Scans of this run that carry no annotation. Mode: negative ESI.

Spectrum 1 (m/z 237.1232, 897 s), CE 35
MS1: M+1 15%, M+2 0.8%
# ProductMz, Height
78.957, 2
83.930, 2
105.023, 2
166.053, 14
193.133, 13
218.911, 5
237.123, 100

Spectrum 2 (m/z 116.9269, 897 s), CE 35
# ProductMz, Height
57.033, 1
59.012, 3
60.992, 35
72.968, 12
73.028, 14
74.992, 12
76.990, 2
99.007, 1
99.924, 17
116.927, 100

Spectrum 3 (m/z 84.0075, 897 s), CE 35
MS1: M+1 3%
# ProductMz, Height
52.073, 76
52.875, 70
65.805, 73
66.576, 100
81.814, 99

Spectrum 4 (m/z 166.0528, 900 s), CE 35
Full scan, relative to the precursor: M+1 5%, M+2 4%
# ProductMz, Height
60.992, 2
68.994, 14
79.956, 34
80.964, 3
122.031, 1
122.966, 6
136.051, 1
140.976, 3
166.053, 100

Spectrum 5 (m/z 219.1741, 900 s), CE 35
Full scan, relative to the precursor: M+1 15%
# ProductMz, Height
219.076, 1
219.097, 1
219.116, 1
219.139, 1
219.174, 100
219.219, 1
219.258, 1

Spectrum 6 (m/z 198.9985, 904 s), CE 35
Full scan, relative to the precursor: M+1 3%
# ProductMz, Height
58.992, 22
68.994, 25
74.992, 3
75.030, 1
78.957, 3
128.957, 1
128.995, 100
130.991, 2
132.983, 6
146.986, 15
154.958, 11
172.976, 7
176.940, 6
180.942, 2
180.956, 2

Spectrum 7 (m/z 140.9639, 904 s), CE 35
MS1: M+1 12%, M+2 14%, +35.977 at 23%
# ProductMz, Height
74.992, 100
75.993, 6
117.039, 2
140.964, 3

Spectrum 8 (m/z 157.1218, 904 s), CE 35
# ProductMz, Height
74.992, 32
75.993, 4
78.957, 7
90.970, 100
113.059, 5
125.146, 3
134.971, 3
157.122, 70

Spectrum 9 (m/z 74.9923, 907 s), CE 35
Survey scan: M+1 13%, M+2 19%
# ProductMz, Height
53.907, 1
61.417, 2
67.322, 1
71.956, 2
72.992, 3
73.028, 2
74.992, 100

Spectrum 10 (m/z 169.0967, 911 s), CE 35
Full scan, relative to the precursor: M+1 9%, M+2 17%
# ProductMz, Height
125.095, 23
169.097, 100

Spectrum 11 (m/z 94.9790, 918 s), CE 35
# ProductMz, Height
76.968, 100
94.979, 68

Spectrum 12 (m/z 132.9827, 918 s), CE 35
# ProductMz, Height
53.922, 3
71.012, 4
73.028, 5
74.992, 8
80.963, 5
90.970, 10
105.876, 3
115.002, 7
115.919, 6
132.983, 100

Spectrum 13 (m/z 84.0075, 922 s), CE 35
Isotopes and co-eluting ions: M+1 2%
# ProductMz, Height
50.428, 74
54.417, 73
55.506, 75
57.138, 70
66.983, 75
72.894, 82
73.364, 100

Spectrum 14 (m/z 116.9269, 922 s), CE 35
# ProductMz, Height
59.012, 4
60.992, 51
71.049, 3
72.968, 16
73.028, 15
74.992, 17
81.075, 2
99.924, 17
116.927, 100

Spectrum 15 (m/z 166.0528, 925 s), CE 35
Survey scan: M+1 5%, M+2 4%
# ProductMz, Height
56.994, 1
60.992, 3
68.994, 14
79.956, 33
80.964, 3
122.031, 1
122.966, 7
136.051, 1
140.976, 4
166.053, 100

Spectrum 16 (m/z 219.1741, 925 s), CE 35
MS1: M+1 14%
# ProductMz, Height
219.095, 1
219.130, 1
219.174, 100
219.208, 1
219.265, 1

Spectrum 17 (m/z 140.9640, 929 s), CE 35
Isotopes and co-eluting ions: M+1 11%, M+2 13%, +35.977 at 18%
# ProductMz, Height
56.994, 2
74.992, 100
75.993, 6
117.039, 1
140.964, 2

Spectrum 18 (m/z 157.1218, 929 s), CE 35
# ProductMz, Height
64.980, 2
74.992, 27
75.993, 3
78.957, 4
89.919, 3
90.970, 100
90.993, 3
92.045, 2
113.059, 9
134.869, 2
134.972, 4
140.070, 3
157.122, 67

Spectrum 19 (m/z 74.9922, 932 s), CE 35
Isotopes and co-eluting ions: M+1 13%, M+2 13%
# ProductMz, Height
56.320, 1
58.862, 2
66.631, 2
72.992, 3
73.028, 2
74.992, 100

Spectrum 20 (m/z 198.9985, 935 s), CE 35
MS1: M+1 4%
# ProductMz, Height
58.992, 21
68.994, 26
74.992, 3
78.957, 2
108.989, 1
128.955, 1
128.995, 100
129.032, 1
130.991, 1
132.983, 6
137.095, 1
146.986, 14
154.958, 9
172.975, 7
176.941, 5
180.955, 2
194.921, 1

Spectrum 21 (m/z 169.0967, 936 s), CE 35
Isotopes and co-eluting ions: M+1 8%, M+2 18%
# ProductMz, Height
125.096, 14
169.096, 100

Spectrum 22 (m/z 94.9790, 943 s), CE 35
# ProductMz, Height
58.970, 1
76.948, 1
76.968, 100
94.979, 65

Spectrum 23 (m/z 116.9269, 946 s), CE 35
# ProductMz, Height
60.992, 46
72.968, 18
73.028, 15
74.992, 11
90.970, 2
99.924, 12
116.927, 100

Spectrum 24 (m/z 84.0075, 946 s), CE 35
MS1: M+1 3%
# ProductMz, Height
57.543, 85
58.716, 82
61.301, 84
66.835, 100

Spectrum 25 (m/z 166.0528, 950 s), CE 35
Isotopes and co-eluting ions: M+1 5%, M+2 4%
# ProductMz, Height
56.994, 1
60.992, 6
68.994, 17
79.956, 37
80.963, 3
96.986, 1
122.031, 2
122.966, 19
136.051, 1
140.976, 9
166.053, 100

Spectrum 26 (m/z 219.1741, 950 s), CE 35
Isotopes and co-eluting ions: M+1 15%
# ProductMz, Height
219.080, 1
219.118, 1
219.140, 1
219.174, 100
219.212, 1
219.217, 1
219.259, 1

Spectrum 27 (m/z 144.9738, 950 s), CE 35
# ProductMz, Height
51.924, 2
56.994, 100
60.991, 11
83.049, 5
99.041, 5
100.984, 19
101.059, 10

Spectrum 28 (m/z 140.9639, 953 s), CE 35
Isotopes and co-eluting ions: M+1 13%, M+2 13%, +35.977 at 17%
# ProductMz, Height
56.994, 3
60.992, 1
74.992, 100
75.993, 7
122.966, 1
140.963, 3

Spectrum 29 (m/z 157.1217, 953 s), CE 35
# ProductMz, Height
74.023, 3
74.992, 18
74.996, 3
75.993, 3
78.957, 5
90.970, 100
113.059, 4
134.971, 3
157.122, 76

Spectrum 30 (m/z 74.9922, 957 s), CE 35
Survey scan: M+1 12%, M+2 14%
# ProductMz, Height
53.249, 2
53.291, 2
56.081, 2
61.497, 2
63.072, 2
72.991, 4
74.992, 100

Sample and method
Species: Mus musculus
Instrument: Thermo Q Exactive Orbitrap
Study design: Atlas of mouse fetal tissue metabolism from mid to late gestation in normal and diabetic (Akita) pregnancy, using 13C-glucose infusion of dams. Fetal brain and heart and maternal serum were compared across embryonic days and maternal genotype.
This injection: genotype: Akita diabetic dam; treatment: 13C-glucose infusion of dam for 3 hours; material: maternal serum; health: diabetic pregnancy (hyperglycemic); time: embryonic day 10
Data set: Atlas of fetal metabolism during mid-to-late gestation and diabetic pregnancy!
